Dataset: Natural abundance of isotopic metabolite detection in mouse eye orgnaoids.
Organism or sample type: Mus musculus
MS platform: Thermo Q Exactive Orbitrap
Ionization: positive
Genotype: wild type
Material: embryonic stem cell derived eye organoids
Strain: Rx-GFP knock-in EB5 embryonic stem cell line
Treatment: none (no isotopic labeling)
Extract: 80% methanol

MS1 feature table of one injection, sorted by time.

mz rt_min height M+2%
214.164 11.59 1.4e5 -
504.077 11.59 1.4e5 -
267.108 11.59 1.4e5 -
268.970 11.59 1.4e5 -
218.158 11.59 1.4e5 -
150.086 11.59 1.3e5 -
169.097 11.59 1.3e5 -
284.009 11.59 1.1e5 -
104.988 11.62 7.6e5 -
382.948 11.62 5.2e5 -
882.951 11.62 2.5e5 -
161.993 11.62 2.1e5 -
432.973 11.62 2.0e5 -
791.023 11.62 1.9e5 -
739.979 11.62 1.5e5 -
650.492 11.62 1.5e5 -
466.024 11.62 1.3e5 -
436.012 11.62 1.3e5 -
873.025 11.62 1.3e5 -
104.980 11.64 1.5e5 -
151.016 11.64 1.3e5 -
139.086 11.64 1.2e5 -
78.031 11.64 1.1e5 -
61.040 11.67 2.4e5 -
176.099 11.67 1.1e5 -
148.023 11.67 1.1e5 -
104.999 11.67 1.1e5 -
125.071 11.70 2.5e5 -
146.014 11.70 1.8e5 -
114.102 11.70 1.6e5 -
116.089 11.70 1.6e5 -
165.104 11.70 1.6e5 -
160.107 11.70 1.6e5 -
135.103 11.70 1.4e5 -
135.074 11.70 9.5e4 -
302.944 11.72 1.2e5 -
157.116 11.72 1.1e5 -
546.955 11.75 3.6e5 -
187.007 11.75 2.8e5 -
532.981 11.75 2.3e5 -
